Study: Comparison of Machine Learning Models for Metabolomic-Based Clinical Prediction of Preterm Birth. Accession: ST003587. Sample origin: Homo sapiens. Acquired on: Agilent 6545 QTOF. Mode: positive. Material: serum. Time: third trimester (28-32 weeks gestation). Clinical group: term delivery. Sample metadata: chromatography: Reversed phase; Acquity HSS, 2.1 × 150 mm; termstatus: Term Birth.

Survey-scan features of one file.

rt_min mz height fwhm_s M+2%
3.27 323.156 1.7e3 12 -
3.27 153.051 1.6e3 4 -
3.27 169.017 1.5e3 6 -
3.27 164.068 1.2e3 7 -
3.27 105.525 7.9e2 5 -
3.27 140.107 7.7e2 4 -
3.28 175.034 2.9e3 4 -
3.28 404.214 2.7e3 3 -
3.28 491.655 1.2e3 4 -
3.28 244.128 1.2e3 4 -
3.28 335.156 7.7e2 5 -
3.28 273.130 1.6e3 8 -
3.28 283.164 1.2e3 11 -
3.28 131.036 7.2e2 6 -
3.29 189.075 2.6e3 4 -
3.30 238.104 1.2e3 5 -
3.30 256.115 1.0e3 4 -
3.30 250.104 1.2e3 5 -
3.30 222.111 7.9e2 14 -
3.31 258.169 3.8e3 3 -
3.31 191.092 2.6e3 3 -
3.31 269.119 1.5e3 10 -
3.32 199.057 2.7e3 7 -
3.33 184.052 4.1e3 3 -
3.33 186.049 1.4e3 4 -
3.33 197.128 9.8e2 4 -
3.33 179.084 8.4e2 3 -
3.34 195.073 5.1e3 4 -
3.34 225.073 3.3e3 9 -
3.34 180.101 1.2e3 4 -
3.35 139.073 9.4e2 4 -
3.35 89.530 7.9e2 4 -
3.35 542.293 2.7e3 3 -
3.35 167.996 9.9e2 3 -
3.35 254.099 6.9e2 8 -
3.36 207.060 4.2e3 3 -
3.36 228.123 1.1e3 2 -
3.36 351.151 8.8e2 7 -
3.36 273.093 7.1e2 5 -
3.36 127.074 3.0e3 4 -
3.36 247.048 1.5e3 4 -
3.36 191.029 1.0e3 3 -
3.36 289.125 8.8e2 5 -
3.36 169.047 8.0e2 3 -
3.36 201.043 7.6e2 3 -
3.37 367.148 2.6e3 6 -
3.37 432.208 1.8e3 4 -
3.37 485.356 1.2e3 3 -
3.38 243.182 4.5e3 3 -
3.38 241.068 3.3e3 5 -
3.38 163.034 2.5e3 3 -
3.38 184.096 1.8e3 3 -
3.38 334.172 1.5e3 3 -
3.38 367.182 1.5e3 4 -
3.38 445.240 1.2e3 4 -
3.38 254.138 1.0e3 12 -
3.38 277.115 1.1e3 2 -
3.38 202.108 1.0e3 4 -
3.38 196.094 7.2e2 12 -
3.38 425.188 7.0e2 2 -
3.39 170.081 6.9e2 4 -
3.39 249.157 2.7e3 3 -
3.39 178.084 1.4e3 15 -
3.39 228.129 8.3e2 3 -
3.39 316.162 7.3e2 3 -
3.39 437.310 7.1e2 3 -
3.40 227.088 5.5e3 5 -
3.40 194.079 1.5e3 4 -
3.40 321.143 1.4e3 2 -
3.40 120.080 1.1e3 6 -
3.40 298.095 9.2e2 3 -
3.40 189.123 7.0e2 3 -
3.40 293.146 4.2e3 6 -
3.40 223.107 3.1e3 4 -
3.40 202.180 8.1e2 3 -
3.40 247.114 7.2e2 3 -
3.41 286.146 3.4e3 4 -
3.41 323.100 1.8e3 3 -
3.41 233.089 1.7e3 4 -
3.41 256.175 1.7e3 3 -
3.41 299.158 8.6e2 4 -
3.41 139.051 3.0e3 3 -
3.42 201.110 3.0e3 6 -
3.42 89.059 1.3e3 4 -
3.42 223.143 8.8e2 4 -
3.42 117.091 7.8e2 2 -
3.43 166.084 4.3e3 5 -
3.43 87.028 2.1e3 3 -
3.43 73.064 1.8e3 3 -
3.43 145.017 1.0e3 3 -
3.43 133.051 1.0e3 3 -
3.43 107.541 8.4e2 4 -
3.43 219.054 2.9e3 4 -
3.43 144.101 2.0e3 6 -
3.43 173.018 1.3e3 3 -
3.44 167.002 1.8e3 3 -
3.44 569.291 1.6e3 3 -
3.44 126.091 7.6e2 3 -
3.44 111.043 1.5e3 4 -
3.45 117.102 2.5e3 4 -
3.45 172.133 1.2e3 3 -
3.45 320.161 4.8e3 4 -
3.45 295.157 3.7e3 4 -
3.45 200.127 1.9e3 4 -
3.45 221.169 1.5e3 3 -
3.45 180.063 1.2e3 6 -
3.46 478.250 2.0e3 5 -
3.46 322.158 1.6e3 4 -
3.46 267.132 1.1e3 5 -
3.46 209.078 5.2e3 14 -
3.46 542.293 3.1e3 3 -
3.46 249.061 2.1e3 4 -
3.46 297.090 1.3e3 3 -
3.46 379.182 1.1e3 3 -
3.47 203.053 3.1e3 4 -
3.47 257.099 2.7e3 11 -
3.47 117.057 2.1e3 3 -
3.47 302.146 2.0e3 2 -
3.47 195.063 1.9e3 4 -
3.47 409.187 1.9e3 2 -
3.47 142.065 1.6e3 3 -
3.47 160.075 1.4e3 3 -
3.47 115.054 1.4e3 3 -
3.47 589.307 1.3e3 2 -
3.47 270.096 1.1e3 5 -
3.47 247.114 9.9e2 8 -
3.47 228.084 9.0e2 3 -
3.47 306.038 6.9e2 4 -
3.47 390.198 4.6e3 3 -
3.47 143.072 3.0e3 4 -
3.47 130.064 2.9e3 4 -
3.47 506.246 2.5e3 3 -
3.47 394.232 2.3e3 11 -
3.47 91.054 1.5e3 3 -
3.47 349.145 1.2e3 4 -
3.47 373.191 1.1e3 14 -
3.47 289.048 9.6e2 4 -
3.47 122.025 8.5e2 3 -
3.48 431.225 3.7e3 2 -
3.48 323.158 1.1e3 4 -
3.48 432.217 7.9e2 1 -
3.48 446.241 7.1e2 3 -
3.49 238.106 1.6e3 4 -
3.49 206.079 1.4e3 5 -
3.49 515.281 1.1e3 3 -
3.49 266.099 1.1e3 4 -
3.49 256.115 1.1e3 4 -
3.49 301.125 2.3e3 5 -
3.50 464.235 1.2e3 3 -
3.50 346.179 1.0e3 3 -
3.50 289.124 5.1e3 4 -
3.50 434.156 3.1e3 3 25
3.51 200.090 2.6e3 5 -
3.51 321.151 1.4e3 8 -
3.51 114.091 1.2e3 5 -
3.52 372.188 5.3e3 14 -
3.52 172.052 3.5e3 3 31
3.52 269.099 3.0e3 4 -
3.52 315.140 1.1e3 11 -
3.52 299.112 1.0e3 5 -
3.52 283.114 9.9e2 10 -
3.52 259.114 1.5e3 11 -
3.52 262.104 1.5e3 4 -
3.52 209.137 1.1e3 3 -
3.52 197.128 9.3e2 9 -
3.52 153.091 8.5e2 5 -
3.53 240.122 4.8e3 4 -
3.53 236.128 3.9e3 3 -
3.53 237.159 9.1e2 4 -
3.53 255.132 8.6e2 5 -
3.53 293.090 7.4e2 3 -
3.54 281.112 5.0e3 3 -
3.54 445.240 3.2e3 8 -
3.54 168.063 1.8e3 4 -
3.54 189.123 1.7e3 3 -
3.54 289.088 8.3e2 4 -
3.54 217.099 4.9e3 3 -
3.54 233.062 2.1e3 3 -
3.54 199.156 1.2e3 4 -
3.54 115.075 1.1e3 4 -
3.54 242.107 1.1e3 8 -
3.54 102.091 1.1e3 4 -
3.55 177.051 1.0e3 8 -
3.55 144.174 4.6e3 4 -
3.55 167.068 2.4e3 4 -
3.56 271.114 2.7e3 10 -
3.56 404.213 2.4e3 6 -
3.56 337.172 1.4e3 4 -
3.57 153.052 3.3e3 3 -
3.57 97.991 8.9e2 4 -
3.57 319.162 3.9e3 8 -
3.57 113.059 3.2e3 4 -
3.57 305.096 1.9e3 2 -
3.57 261.064 1.4e3 4 -
3.57 96.520 1.3e3 4 -
3.57 327.078 1.2e3 2 -
3.57 448.240 1.1e3 5 -
3.57 171.062 9.5e2 5 -
3.57 291.135 8.4e2 7 -
3.57 331.135 7.6e2 8 -
3.58 542.293 4.3e3 3 -
3.58 261.142 3.8e3 2 -
3.58 105.525 3.2e3 4 -
3.58 131.036 1.9e3 4 -
3.58 299.145 1.8e3 5 -
3.58 150.043 1.4e3 3 -
3.58 226.015 9.5e2 3 -
3.58 193.045 9.3e2 4 -
3.58 103.590 9.0e2 3 -
3.59 121.088 4.8e3 3 -
3.59 251.174 4.1e3 3 -
3.59 151.032 3.3e3 4 -
3.59 140.068 3.0e3 12 -
3.59 543.282 1.4e3 5 -
3.59 617.313 1.0e3 11 -
3.59 210.043 9.8e2 4 -
3.59 240.158 7.9e2 3 -
3.59 95.049 7.0e2 5 -
3.59 345.150 2.2e3 6 -
3.59 432.209 2.0e3 6 -
3.59 148.112 1.7e3 4 -
3.59 545.292 1.7e3 5 -
3.59 418.224 1.7e3 11 -
3.59 298.125 1.2e3 3 -
3.59 246.073 9.5e2 3 -
3.60 200.127 1.4e3 3 -
3.60 126.091 1.4e3 3 -
3.60 165.138 1.3e3 3 -
3.60 410.227 1.0e3 6 -
3.61 263.079 1.7e3 4 -
3.61 182.079 4.4e3 4 -
3.61 158.117 2.8e3 3 -
3.61 154.084 1.4e3 3 -
3.61 275.135 1.4e3 9 -
3.61 211.057 1.1e3 4 -
3.61 132.102 1.1e3 5 -
3.62 229.104 4.5e3 3 -
3.62 168.099 2.1e3 4 -
3.62 109.041 1.2e3 4 -
3.62 159.065 1.0e3 4 -
3.62 212.090 7.2e2 4 -
3.62 303.140 3.3e3 5 -
3.62 208.094 2.5e3 4 -
3.62 259.078 1.3e3 4 -
3.64 189.123 2.2e3 3 -
3.65 244.153 7.8e2 3 -
3.66 97.537 1.2e3 3 -
3.67 208.133 5.0e3 4 -
3.67 96.080 1.8e3 4 -
3.67 76.523 1.6e3 4 -
3.67 171.099 1.5e3 5 -
3.67 122.546 8.5e2 5 -
3.67 239.070 8.3e2 3 -
3.67 90.976 7.4e2 11 -
3.67 117.549 2.8e3 4 -
3.67 133.065 2.2e3 3 -
3.67 153.578 1.7e3 3 -
3.67 311.127 1.4e3 2 -
3.67 413.214 1.4e3 7 -
3.67 124.006 1.1e3 4 -
3.67 214.015 6.8e2 3 -
3.68 102.091 3.9e3 4 -
3.68 234.109 2.0e3 4 -
3.68 125.535 1.3e3 3 -
3.68 106.041 8.5e2 5 -
3.69 172.097 8.3e2 4 -
3.70 255.170 4.5e3 3 -
3.70 155.154 7.6e2 4 -
3.70 287.661 5.3e3 5 -
3.70 158.096 1.8e3 6 -
3.70 265.113 7.0e2 4 -
3.71 573.312 2.5e3 5 -
3.71 223.142 1.7e3 3 -
3.71 344.157 1.2e3 3 -
3.71 184.097 1.2e3 3 -
3.71 283.174 2.0e3 3 -
3.71 408.235 1.0e3 5 -
3.71 120.080 8.7e2 6 -
3.72 213.109 5.2e3 4 -
3.72 209.137 2.5e3 3 -
3.72 300.201 2.3e3 3 -
3.72 254.160 9.0e2 5 -
3.72 81.017 1.8e3 4 -
3.72 161.064 1.7e3 3 -
3.73 122.045 1.8e3 3 -
3.73 163.072 1.7e3 4 -
3.73 297.130 9.8e2 5 -
3.73 110.536 8.1e2 4 -
3.73 130.030 7.7e2 3 -
3.73 95.085 5.3e3 4 -
3.73 225.042 2.7e3 4 -
3.73 131.049 1.2e3 3 -
3.74 249.070 2.5e3 6 -
3.74 335.157 1.5e3 3 -
3.74 102.032 9.6e2 3 -
3.74 543.277 9.4e2 20 -
3.75 207.062 3.8e3 5 -
3.75 200.089 1.8e3 3 -
3.75 187.096 1.7e3 6 -
3.75 243.053 1.2e3 5 -
3.75 515.282 1.2e3 3 -
3.75 169.086 3.2e3 3 -
3.75 653.361 2.6e3 3 -
3.75 273.130 2.2e3 3 -
3.75 151.077 1.4e3 3 -
3.75 142.544 8.8e2 5 -
3.76 365.176 6.9e2 6 -
3.76 252.132 8.4e2 3 -
3.76 352.222 7.7e2 4 -
3.77 159.113 1.5e3 3 -
3.77 300.133 1.0e3 8 -
3.77 184.058 6.9e2 3 -
3.77 330.177 2.9e3 3 -
3.77 129.102 2.7e3 4 -
3.77 239.138 1.3e3 4 -
3.78 180.099 5.0e3 5 -
3.78 195.099 3.7e3 7 -
3.78 81.520 8.0e2 33 -
3.78 140.107 7.0e2 3 -
3.78 154.085 6.7e2 4 -
3.78 302.140 3.7e3 3 -
3.78 155.106 9.5e2 4 -
3.79 343.030 2.6e3 3 -
3.79 359.166 1.8e3 4 -
3.80 190.083 2.7e3 3 -
3.80 238.104 1.4e3 8 -
3.80 293.098 9.4e2 6 -
3.80 138.054 8.1e2 4 -
3.80 254.136 8.0e2 6 -
3.81 171.112 5.0e3 3 -
3.81 125.107 2.1e3 3 -
3.81 133.538 1.6e3 7 -
3.81 448.240 1.4e3 9 -
3.81 283.114 1.3e3 22 -
3.81 556.308 1.2e3 7 -
3.81 545.292 4.7e3 7 -
3.81 144.101 3.3e3 3 -
3.81 617.313 8.8e2 5 -
3.81 344.156 8.6e2 3 -
3.82 178.083 3.3e3 4 -
3.82 156.102 8.5e2 4 -
3.83 271.114 4.1e3 5 -
3.83 102.091 3.1e3 3 -
3.83 483.256 3.0e3 17 -
3.83 139.075 1.1e3 9 -
3.83 315.146 8.5e2 4 -
3.83 267.120 1.5e3 7 -
3.83 295.127 1.3e3 4 -
3.83 160.169 8.0e2 3 -
3.84 240.120 1.9e3 4 -
3.84 291.131 9.7e2 3 -
3.84 113.025 7.5e2 8 -
3.84 243.083 3.3e3 5 -
3.84 246.169 3.0e3 3 -
3.84 505.300 1.5e3 12 -
3.84 529.291 9.9e2 20 -
3.84 294.133 7.3e2 8 -
3.85 269.125 4.3e3 3 -
3.85 333.114 2.7e3 3 -
3.85 361.172 8.8e2 3 -
3.85 335.164 7.4e2 6 -
3.86 225.073 4.2e3 13 -
3.86 270.130 2.0e3 3 -
3.86 188.070 1.8e3 4 -
3.86 501.266 8.8e2 7 -
3.86 146.059 9.7e2 4 -
3.87 307.128 3.1e3 7 -
3.87 285.129 3.1e3 6 -
3.87 215.088 2.8e3 4 -
3.87 524.282 7.4e2 4 -
3.88 389.176 1.4e3 6 -
3.88 202.180 1.3e3 3 -
3.88 195.099 5.3e3 4 -
3.88 193.046 2.9e3 5 -
3.88 195.062 1.9e3 3 -
3.89 250.083 9.9e2 5 -
3.89 153.052 9.2e2 4 -
3.89 253.154 4.6e3 3 -
3.89 257.135 1.5e3 5 -
3.89 194.079 8.9e2 11 -
3.89 285.092 8.6e2 4 -
3.90 196.094 2.8e3 4 -
3.90 138.090 1.2e3 4 -
3.90 308.109 1.0e3 3 -
3.90 191.044 7.2e2 2 -
3.90 256.024 6.8e2 4 -
3.91 233.126 4.6e3 3 -
3.91 330.177 2.3e3 3 -
3.91 171.065 1.1e3 5 -
3.91 240.158 8.7e2 3 -
3.92 243.119 4.2e3 10 -
3.92 199.057 2.9e3 3 -
3.92 144.101 4.2e3 4 -
3.92 179.127 2.5e3 3 -
3.92 359.166 2.2e3 7 -
3.92 208.094 1.5e3 4 -
3.92 88.039 1.2e3 4 -
3.92 393.245 7.9e2 3 -
3.93 374.203 5.2e3 3 -
3.93 125.107 1.7e3 3 -
